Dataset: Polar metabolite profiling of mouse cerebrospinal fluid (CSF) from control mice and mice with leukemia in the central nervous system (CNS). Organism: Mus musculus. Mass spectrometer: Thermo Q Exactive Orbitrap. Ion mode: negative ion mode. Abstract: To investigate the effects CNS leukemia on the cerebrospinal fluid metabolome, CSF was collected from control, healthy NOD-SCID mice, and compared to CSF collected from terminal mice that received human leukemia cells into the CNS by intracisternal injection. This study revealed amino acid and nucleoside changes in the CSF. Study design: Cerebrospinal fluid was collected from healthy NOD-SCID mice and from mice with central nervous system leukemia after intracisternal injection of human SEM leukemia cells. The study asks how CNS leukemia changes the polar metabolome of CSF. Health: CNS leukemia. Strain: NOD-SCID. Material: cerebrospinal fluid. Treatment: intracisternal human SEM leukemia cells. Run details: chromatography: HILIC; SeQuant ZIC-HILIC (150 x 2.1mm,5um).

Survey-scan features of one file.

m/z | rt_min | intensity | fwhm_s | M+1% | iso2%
562.800 | 17.67 | 3.8e6 | 18 | - | -
120.067 | 17.67 | 1.4e6 | 69 | - | -
207.970 | 17.67 | 7.2e5 | 22 | - | -
311.881 | 17.67 | 6.9e5 | 18 | 22 | -
409.357 | 17.67 | 5.9e5 | 17 | - | -
110.025 | 17.67 | 5.6e5 | 122 | - | -
575.790 | 17.67 | 4.5e5 | 13 | - | -
246.904 | 17.69 | 1.1e6 | 24 | - | -
284.899 | 17.70 | 1.6e6 | 22 | - | -
145.014 | 17.70 | 1.3e6 | 6 | - | -
312.875 | 17.70 | 8.3e5 | 21 | - | -
500.825 | 17.70 | 8.2e5 | 20 | - | -
383.857 | 17.70 | 7.4e5 | 13 | - | -
644.747 | 17.70 | 6.5e5 | 18 | - | -
376.371 | 17.70 | 5.9e5 | 14 | - | -
524.805 | 17.70 | 4.5e5 | 17 | - | -
372.958 | 17.72 | 1.0e6 | 24 | - | -
257.982 | 17.73 | 2.2e6 | 5 | - | -
306.986 | 17.73 | 2.1e6 | 16 | 11 | -
416.948 | 17.73 | 2.0e6 | 11 | 17 | 12
259.985 | 17.73 | 1.6e6 | 24 | - | -
219.969 | 17.73 | 9.8e5 | 8 | - | -
538.780 | 17.73 | 9.6e5 | 16 | 10 | -
363.860 | 17.73 | 8.3e5 | 16 | - | -
856.679 | 17.73 | 7.0e5 | 19 | - | -
456.940 | 17.73 | 6.4e5 | 4 | - | -
352.869 | 17.73 | 6.4e5 | 16 | - | -
417.845 | 17.75 | 7.0e5 | 19 | - | -
227.022 | 17.75 | 5.4e5 | 39 | - | -
162.967 | 17.75 | 7.2e5 | 10 | - | -
578.774 | 17.75 | 6.0e5 | 19 | 5 | -
750.714 | 17.75 | 4.6e5 | 16 | - | -
472.809 | 17.78 | 1.1e6 | 19 | 3 | 14
350.976 | 17.78 | 1.0e6 | 19 | 15 | -
162.955 | 17.78 | 6.4e5 | 6 | - | -
200.942 | 17.78 | 6.2e5 | 27 | - | -
388.932 | 17.78 | 4.9e5 | 18 | 18 | -
432.817 | 17.80 | 1.7e6 | 19 | 6 | -
454.903 | 17.80 | 4.8e5 | 20 | - | -
182.931 | 17.81 | 3.8e6 | 27 | - | -
138.942 | 17.81 | 3.6e6 | 26 | - | -
326.852 | 17.81 | 1.8e6 | 21 | - | -
366.845 | 17.81 | 1.6e6 | 19 | - | -
260.880 | 17.81 | 1.5e6 | 21 | 1 | -
288.896 | 17.81 | 7.8e5 | 20 | - | -
180.932 | 17.81 | 6.4e5 | 22 | - | -
162.968 | 17.83 | 4.4e5 | 13 | - | -
160.950 | 17.86 | 1.3e6 | 37 | - | -
123.056 | 17.86 | 1.1e6 | 65 | - | -
432.922 | 17.86 | 7.2e5 | 22 | - | -
89.024 | 17.89 | 3.2e6 | 77 | - | -
139.976 | 17.89 | 2.4e6 | 29 | - | -
95.986 | 17.89 | 1.5e6 | 29 | - | -
72.970 | 17.89 | 5.5e5 | 29 | - | -
116.960 | 17.91 | 3.1e6 | 22 | - | -
220.887 | 17.91 | 1.5e6 | 22 | - | -
127.004 | 17.91 | 5.4e5 | 13 | - | -
145.014 | 17.97 | 1.5e6 | 13 | - | -
99.009 | 17.97 | 1.1e6 | 55 | 6 | -
127.999 | 18.00 | 4.4e5 | 118 | - | -
145.014 | 18.05 | 1.6e6 | 18 | - | -
123.056 | 18.05 | 9.8e5 | 46 | - | -
129.019 | 18.08 | 2.0e6 | 44 | - | -
127.004 | 18.08 | 4.8e5 | 7 | - | -
127.004 | 18.16 | 5.2e5 | 8 | - | -
87.009 | 18.30 | 7.0e5 | 70 | - | -
75.009 | 18.54 | 1.5e6 | 15 | 3 | -
294.904 | 18.62 | 5.5e6 | 3 | 4 | -
166.958 | 18.62 | 4.6e6 | 7 | - | -
268.925 | 18.62 | 3.7e6 | 3 | - | -
440.862 | 18.62 | 2.3e6 | 3 | 3 | -
257.982 | 18.62 | 2.2e6 | 3 | 10 | 29
306.986 | 18.62 | 2.0e6 | 3 | 12 | 8
145.014 | 18.62 | 1.8e6 | 31 | - | -
347.887 | 18.62 | 1.7e6 | 3 | - | -
184.968 | 18.62 | 1.6e6 | 7 | - | -
367.883 | 18.62 | 1.5e6 | 3 | 8 | -
416.948 | 18.62 | 1.3e6 | 3 | 13 | -
506.833 | 18.62 | 1.3e6 | 3 | - | -
140.978 | 18.62 | 1.1e6 | 7 | - | -
244.906 | 18.62 | 9.8e5 | 3 | - | -
612.800 | 18.62 | 9.6e5 | 3 | - | -
546.825 | 18.62 | 7.8e5 | 3 | - | -
310.878 | 18.62 | 6.7e5 | 3 | - | -
350.871 | 18.62 | 6.7e5 | 3 | - | -
206.950 | 18.62 | 6.4e5 | 7 | - | -
416.843 | 18.62 | 6.2e5 | 3 | - | -
364.992 | 18.62 | 5.9e5 | 3 | 15 | 10
456.940 | 18.62 | 5.4e5 | 3 | - | -
96.988 | 18.62 | 5.2e5 | 7 | - | -
178.934 | 18.62 | 5.2e5 | 7 | - | -
145.984 | 18.62 | 5.1e5 | 7 | - | -
202.953 | 18.62 | 4.8e5 | 7 | - | -
426.938 | 18.62 | 4.5e5 | 7 | 16 | -
396.961 | 18.70 | 6.7e5 | 5 | - | -
123.057 | 18.73 | 9.0e5 | 33 | - | -
127.004 | 18.79 | 5.1e5 | 7 | - | -
129.019 | 19.01 | 1.7e6 | 8 | - | -
123.056 | 19.25 | 8.1e5 | 11 | - | -
96.970 | 19.31 | 1.3e6 | 38 | - | -
